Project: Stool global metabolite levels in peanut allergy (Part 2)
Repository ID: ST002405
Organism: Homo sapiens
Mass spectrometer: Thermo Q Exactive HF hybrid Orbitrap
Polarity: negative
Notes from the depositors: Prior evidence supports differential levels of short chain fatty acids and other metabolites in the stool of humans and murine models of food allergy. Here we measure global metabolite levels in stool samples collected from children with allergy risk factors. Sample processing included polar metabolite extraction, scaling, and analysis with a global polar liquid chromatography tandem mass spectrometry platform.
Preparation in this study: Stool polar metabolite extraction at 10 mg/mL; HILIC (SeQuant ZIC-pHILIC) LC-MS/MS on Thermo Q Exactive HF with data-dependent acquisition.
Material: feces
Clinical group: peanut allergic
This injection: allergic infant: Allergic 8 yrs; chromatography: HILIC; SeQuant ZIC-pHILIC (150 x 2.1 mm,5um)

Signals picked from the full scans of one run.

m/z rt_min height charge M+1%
188.0560 10.19 4.4e4 - -
129.0551 10.19 4.1e4 - -
185.0219 10.21 2.0e5 - -
138.0189 10.21 2.0e5 - -
375.2022 10.21 1.0e5 1 17
115.0757 10.21 9.3e4 - -
189.0763 10.21 6.9e4 - -
244.0936 10.21 6.6e4 - -
207.0871 10.21 6.2e4 - -
359.0751 10.21 5.9e4 - -
201.8016 10.21 5.8e4 - -
131.0900 10.21 5.5e4 - -
258.1093 10.21 5.4e4 - -
287.0540 10.21 5.4e4 - -
187.0188 10.21 5.3e4 - -
157.0138 10.21 4.0e4 - -
217.0352 10.23 1.0e5 - -
252.0640 10.23 7.9e4 - -
187.0971 10.23 5.8e4 - -
313.1657 10.23 5.1e4 - -
132.8672 10.26 5.5e4 - -
204.0871 10.26 4.5e4 - -
196.0611 10.28 1.6e5 - -
102.0738 10.28 7.0e4 - -
171.0659 10.28 6.4e4 - -
244.1662 10.28 4.9e4 - -
242.0667 10.30 2.2e5 1 10
273.1456 10.30 1.3e5 1 11
245.0431 10.30 1.2e5 - -
201.1240 10.30 6.1e4 - -
235.0455 10.30 5.4e4 - -
166.0618 10.30 4.9e4 - -
298.0931 10.30 4.6e4 - -
218.1030 10.32 1.6e5 1 8
95.9792 10.32 6.8e4 - -
103.0586 10.32 6.8e4 - -
451.1221 10.32 5.0e4 - -
157.0358 10.32 4.6e4 - -
274.1044 10.34 2.0e5 1 9
229.0716 10.34 8.8e4 - -
163.0395 10.34 5.1e4 - -
111.0192 10.36 1.1e5 - -
108.0448 10.36 9.4e4 - -
246.0617 10.36 6.8e4 - -
117.0742 10.36 5.0e4 - -
169.0500 10.36 4.9e4 - -
125.0349 10.39 7.1e4 - -
128.0346 10.39 5.9e4 - -
247.0820 10.39 5.7e4 - -
196.0736 10.41 2.1e5 - -
183.0294 10.41 4.1e4 - -
257.0777 10.44 1.1e5 - -
101.0235 10.44 8.4e4 - -
148.0432 10.44 6.0e4 - -
108.0445 10.46 2.5e5 - -
214.0717 10.46 2.3e5 1 8
166.0537 10.46 1.7e5 - -
209.0451 10.46 1.5e5 1 11
193.0503 10.46 1.0e5 - -
80.0106 10.46 7.9e4 - -
179.0815 10.46 7.8e4 - -
217.0481 10.46 7.3e4 - -
189.0765 10.46 6.1e4 - -
119.0511 10.46 5.7e4 - -
122.9668 10.46 5.1e4 - -
94.9629 10.46 4.4e4 - -
92.0204 10.46 4.3e4 - -
299.0884 10.46 4.2e4 - -
195.3753 10.46 4.1e4 - -
176.0558 10.46 4.0e4 - -
196.6776 10.46 4.0e4 - -
89.0081 10.46 4.0e4 - -
117.0742 10.46 3.9e4 - -
308.0987 10.48 2.1e5 1 13
174.0767 10.48 1.7e5 - -
301.0717 10.48 1.3e5 1 19
123.9013 10.48 1.3e5 - -
197.0219 10.48 7.7e4 - -
253.0830 10.48 7.4e4 - -
323.0882 10.48 6.6e4 - -
134.9605 10.48 5.7e4 - -
166.9569 10.48 5.1e4 - -
200.1048 10.48 4.3e4 - -
183.0297 10.48 4.2e4 - -
357.1918 10.48 4.2e4 - -
215.0673 10.48 4.1e4 - -
195.0659 10.48 4.0e4 - -
359.1711 10.50 8.9e4 1 25
125.0350 10.50 8.6e4 - -
216.1237 10.50 8.1e4 - -
91.0389 10.50 6.6e4 - -
223.0817 10.50 6.1e4 - -
117.0549 10.50 5.4e4 - -
119.0342 10.50 5.1e4 - -
329.1608 10.50 4.9e4 - -
88.0394 10.50 4.5e4 - -
126.0165 10.50 4.3e4 - -
121.0288 10.53 1.1e5 - -
129.0548 10.53 7.8e4 - -
91.0388 10.53 4.9e4 - -
90.0267 10.53 4.4e4 - -
189.0769 10.53 4.0e4 - -
89.0384 10.53 4.0e4 - -
196.0750 10.55 2.0e5 1 10
203.0920 10.55 1.7e5 - -
195.9739 10.55 1.2e5 - -
131.0900 10.55 5.0e4 - -
318.1300 10.55 4.3e4 - -
274.0933 10.57 1.1e5 - -
239.0770 10.57 8.8e4 - -
123.9014 10.57 8.5e4 - -
111.0191 10.57 7.8e4 - -
272.0623 10.57 6.9e4 - -
234.0438 10.57 6.8e4 - -
244.0672 10.57 6.8e4 - -
231.0872 10.57 6.0e4 - -
160.0610 10.57 5.3e4 - -
233.1026 10.57 5.1e4 - -
226.0717 10.57 4.9e4 - -
96.9764 10.57 4.3e4 - -
197.0449 10.57 4.2e4 - -
94.9632 10.57 4.2e4 - -
415.1456 10.59 2.4e5 1 20
303.1198 10.59 7.0e4 - -
177.0401 10.59 4.0e4 - -
159.0291 10.62 6.8e4 - -
220.0281 10.64 5.9e4 - -
240.0988 10.66 1.0e5 1 10
156.9425 10.66 4.0e4 - -
134.9605 10.69 5.1e4 - -
115.0756 10.71 1.4e5 - -
301.1656 10.73 5.0e4 - -
117.0549 10.73 4.8e4 - -
313.1406 10.73 4.6e4 - -
272.0776 10.78 1.3e5 - -
210.0769 10.78 6.8e4 - -
201.0765 10.78 5.5e4 - -
275.0887 10.78 4.0e4 - -
248.0774 10.80 1.3e5 1 11
231.0983 10.83 9.7e4 - -
111.0191 10.83 8.0e4 - -
118.0727 10.83 5.8e4 - -
224.0562 10.85 2.0e5 1 10
284.1054 10.85 1.9e5 - -
142.0523 10.85 9.4e4 - -
118.0266 10.85 7.2e4 - -
253.0464 10.85 5.3e4 - -
91.0389 10.85 4.7e4 - -
164.0474 10.87 7.2e4 2 22
113.0235 10.87 5.2e4 - -
285.1133 10.89 2.3e5 1 15
209.0565 10.89 6.4e4 - -
202.0326 10.89 5.2e4 - -
298.1143 10.91 2.4e5 1 8
295.0605 10.91 1.8e5 1 11
305.0878 10.91 1.5e5 1 14
152.0112 10.91 6.7e4 - -
243.0620 10.91 5.6e4 - -
74.0236 10.91 5.5e4 - -
174.0079 10.91 5.0e4 - -
158.0428 10.91 5.0e4 - -
255.0508 10.91 4.6e4 - -
123.0606 10.94 2.4e5 - -
131.0342 10.94 2.0e5 - -
129.0550 10.94 6.2e4 - -
130.0502 10.94 6.1e4 - -
118.0264 10.96 8.1e4 - -
116.9279 10.96 5.0e4 - -
309.1090 10.96 4.4e4 - -
160.0974 11.01 2.0e5 1 8
129.0549 11.01 7.9e4 - -
146.0565 11.01 5.5e4 - -
189.0624 11.03 2.6e5 1 6
100.5313 11.03 7.6e4 - -
331.0340 11.05 1.2e5 - -
134.9604 11.05 5.6e4 - -
89.0376 11.05 4.2e4 - -
255.0704 11.05 4.1e4 - -
103.0502 11.05 4.1e4 - -
230.1029 11.05 4.0e4 - -
98.0238 11.07 4.7e4 - -
195.0506 11.09 1.2e5 - -
164.9798 11.09 9.3e4 - -
227.0670 11.09 7.6e4 - -
131.0453 11.09 5.9e4 - -
194.0453 11.09 5.0e4 - -
165.0550 11.09 4.7e4 - -
265.0675 11.09 4.4e4 - -
156.9425 11.09 4.3e4 - -
174.9854 11.09 4.0e4 - -
171.0293 11.12 2.5e5 - -
284.0265 11.12 1.9e5 - -
217.0713 11.12 1.4e5 - -
131.0706 11.12 1.1e5 - -
240.0874 11.12 1.1e5 - -
182.0453 11.12 1.0e5 - -
345.1548 11.12 9.6e4 - -
212.0560 11.14 1.5e5 - -
165.0569 11.14 9.0e4 - -
242.0123 11.14 6.5e4 - -
